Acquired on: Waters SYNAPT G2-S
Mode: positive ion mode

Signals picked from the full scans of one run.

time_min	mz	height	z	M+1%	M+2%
3.26	233.117	4.8e2	-	-	-
3.26	279.160	4.1e2	-	-	-
3.26	157.102	4.0e2	-	-	-
3.28	266.139	2.9e3	1	27	-
3.28	396.111	2.0e3	-	-	-
3.28	149.096	1.5e3	-	-	-
3.28	191.107	7.9e2	-	-	-
3.28	306.132	6.0e2	-	-	-
3.28	254.139	4.6e2	-	-	-
3.28	249.148	3.9e2	-	-	-
3.28	211.169	3.6e2	-	-	-
3.28	221.117	3.4e2	-	-	-
3.29	459.128	6.8e3	1	20	-
3.29	256.154	5.9e3	1	16	-
3.29	412.142	3.7e3	-	-	-
3.29	181.122	2.2e3	1	11	-
3.29	477.102	1.7e3	-	-	-
3.29	331.081	1.5e3	-	-	-
3.29	239.126	1.0e3	-	-	-
3.29	301.072	6.4e2	-	-	-
3.29	395.204	5.4e2	-	-	-
3.29	235.095	4.9e2	-	-	-
3.29	315.051	3.8e2	-	-	-
3.29	195.102	3.3e2	-	-	-
3.29	139.112	3.2e2	-	-	-
3.31	415.164	3.3e3	-	-	-
3.31	227.059	2.5e3	-	-	-
3.31	211.095	1.7e3	-	-	-
3.31	325.084	8.9e2	-	-	-
3.31	431.134	8.0e2	-	-	-
3.31	224.128	7.9e2	-	-	-
3.31	209.049	7.1e2	-	-	-
3.31	233.080	5.6e2	-	-	-
3.31	258.171	5.3e2	-	-	-
3.31	481.111	4.4e2	-	-	-
3.31	303.064	3.7e2	-	-	-
3.31	257.070	3.4e2	-	-	-
3.31	177.091	3.1e2	-	-	-
3.33	219.138	9.2e2	-	-	-
3.33	287.091	8.9e2	-	-	-
3.33	379.169	6.7e2	-	-	-
3.33	311.183	5.8e2	-	-	-
3.35	197.128	7.5e3	-	-	-
3.35	261.121	4.5e3	-	-	-
3.35	227.175	2.0e3	-	-	-
3.35	221.129	1.4e3	-	-	-
3.35	466.169	9.6e2	-	-	-
3.35	199.180	9.4e2	-	-	-
3.35	251.127	6.9e2	-	-	-
3.35	612.227	4.2e2	-	-	-
3.35	235.169	4.2e2	-	-	-
3.35	267.136	3.4e2	-	-	-
3.36	226.144	8.9e2	-	-	-
3.36	337.159	8.4e2	-	-	-
3.36	295.151	8.1e2	-	-	-
3.36	153.055	6.2e2	-	-	-
3.36	374.255	5.1e2	-	-	-
3.36	255.159	4.0e2	-	-	-
3.36	345.151	3.4e2	-	-	-
3.36	370.222	3.4e2	-	-	-
3.38	460.211	1.1e3	-	-	-
3.38	358.222	8.1e2	-	-	-
3.38	167.107	3.6e2	-	-	-
3.40	293.138	2.1e3	-	-	-
3.40	197.081	1.8e3	-	-	-
3.40	509.163	8.5e2	-	-	-
3.40	541.801	7.6e2	2	103	-
3.40	230.138	7.1e2	-	-	-
3.40	334.096	5.2e2	-	-	-
3.40	123.080	3.7e2	-	-	-
3.40	252.121	3.2e2	-	-	-
3.41	130.065	3.4e3	-	-	-
3.41	176.071	1.2e3	-	-	-
3.41	197.117	1.2e3	-	-	-
3.41	198.112	8.2e2	-	-	-
3.41	311.147	6.9e2	-	-	-
3.41	248.127	3.7e2	-	-	-
3.43	141.091	2.7e3	-	-	-
3.43	193.086	2.0e3	-	-	-
3.43	165.091	1.0e3	-	-	-
3.43	151.076	6.7e2	-	-	-
3.43	182.117	4.5e2	-	-	-
3.43	396.192	3.5e2	-	-	-
3.43	264.122	3.4e2	-	-	-
3.45	238.105	3.2e3	1	13	-
3.45	247.133	2.2e3	-	-	-
3.45	508.181	1.9e3	-	-	-
3.45	229.123	1.8e3	-	-	-
3.45	315.124	1.1e3	-	-	-
3.45	170.118	9.3e2	-	-	-
3.45	513.137	7.3e2	-	-	-
3.45	201.128	5.2e2	-	-	-
3.45	137.096	3.7e2	-	-	-
3.45	183.117	3.4e2	-	-	-
3.47	335.022	5.4e3	1	16	-
3.47	277.047	3.1e3	1	19	-
3.47	257.080	6.7e2	-	-	-
3.47	301.069	5.1e2	-	-	-
3.47	293.021	3.7e2	-	-	-
3.48	234.149	7.7e3	1	12	-
3.48	233.141	6.2e3	-	-	-
3.48	209.117	5.9e3	-	-	-
3.48	235.133	4.0e3	-	-	-
3.48	218.079	3.6e3	-	-	-
3.48	106.065	2.3e3	-	-	-
3.48	173.084	2.2e3	-	-	-
3.48	342.055	2.1e3	1	21	-
3.48	218.118	2.1e3	-	-	-
3.48	411.163	1.8e3	-	-	-
3.48	204.138	1.6e3	-	-	-
3.48	275.126	1.5e3	-	-	-
3.48	188.107	1.5e3	-	-	-
3.48	168.102	1.4e3	-	-	-
3.48	186.091	1.4e3	-	-	-
3.48	144.081	1.2e3	-	-	-
3.48	181.086	1.2e3	-	-	-
3.48	356.243	1.1e3	-	-	-
3.48	217.124	6.6e2	-	-	-
3.48	132.081	6.3e2	-	-	-
3.48	344.151	5.9e2	-	-	-
3.48	117.070	4.4e2	-	-	-
3.48	433.002	3.9e2	-	-	-
3.48	146.061	3.3e2	-	-	-
3.50	385.183	1.0e3	-	-	-
3.50	344.155	5.4e2	-	-	-
3.50	205.086	5.1e2	-	-	-
3.50	195.101	4.7e2	-	-	-
3.50	353.032	3.8e2	-	-	-
3.50	177.092	3.4e2	-	-	-
3.53	162.022	5.8e3	-	-	-
3.53	354.137	2.3e3	-	-	-
3.53	142.068	1.2e3	-	-	-
3.53	163.112	1.0e3	-	-	-
3.53	337.038	8.3e2	-	-	-
3.53	286.080	5.4e2	-	-	-
3.53	181.122	4.5e2	-	-	-
3.53	215.128	4.4e2	-	-	-
3.53	339.018	4.1e2	-	-	-
3.53	617.234	4.0e2	-	-	-
3.53	163.075	3.7e2	-	-	-
3.53	253.157	3.5e2	-	-	-
3.55	369.191	3.3e3	-	-	-
3.55	256.155	2.8e3	-	-	-
3.55	541.095	2.3e3	-	-	-
3.55	135.117	1.1e3	-	-	-
3.55	252.160	8.4e2	-	-	-
3.55	374.254	6.8e2	-	-	-
3.55	351.182	3.6e2	-	-	-
3.56	133.101	7.8e3	1	12	-
3.56	211.169	6.3e3	-	-	-
3.56	193.159	5.8e3	1	16	-
3.56	425.153	4.4e3	-	-	-
3.56	119.086	3.5e3	-	-	-
3.56	387.201	2.9e3	-	-	-
3.56	404.228	1.7e3	-	-	-
3.56	344.197	1.5e3	-	-	-
3.56	238.144	1.2e3	-	-	-
3.56	278.137	9.6e2	-	-	-
3.56	105.070	8.3e2	-	-	-
3.56	441.119	7.7e2	-	-	-
3.56	107.086	6.3e2	-	-	-
3.56	485.180	5.4e2	-	-	-
3.56	158.096	5.0e2	-	-	-
3.56	125.096	4.9e2	-	-	-
3.58	341.219	1.7e3	-	-	-
3.58	153.091	1.3e3	-	-	-
3.60	209.118	2.1e3	-	-	-
3.60	254.139	1.7e3	-	-	-
3.60	308.147	1.5e3	-	-	-
3.60	294.132	1.3e3	-	-	-
3.60	179.107	1.3e3	-	-	-
3.60	272.150	9.4e2	-	-	-
3.60	268.154	9.0e2	-	-	-
3.60	323.161	6.1e2	-	-	-
3.60	226.145	3.7e2	-	-	-
3.61	372.238	4.4e3	1	27	-
3.61	285.076	2.4e3	-	-	-
3.61	461.107	1.3e3	-	-	-
3.61	207.066	4.9e2	-	-	-
3.61	196.954	4.5e2	-	-	-
3.61	264.125	4.4e2	-	-	-
3.63	194.119	8.4e2	-	-	-
3.63	345.150	7.5e2	-	-	-
3.63	196.143	6.6e2	-	-	-
3.63	225.149	4.4e2	-	-	-
3.63	226.089	4.3e2	-	-	-
3.63	413.994	4.0e2	-	-	-
3.63	165.055	4.0e2	-	-	-
3.63	307.058	3.3e2	-	-	-
3.65	513.140	1.0e3	-	-	-
3.65	180.103	3.4e2	-	-	-
3.67	328.211	4.2e2	-	-	-
3.67	249.113	3.3e2	-	-	-
3.68	207.102	1.1e3	-	-	-
3.68	221.117	7.7e2	-	-	-
3.68	459.220	6.8e2	-	-	-
3.68	197.130	6.6e2	-	-	-
3.68	179.143	4.8e2	-	-	-
3.68	182.118	3.6e2	-	-	-
3.70	239.139	4.9e3	-	-	-
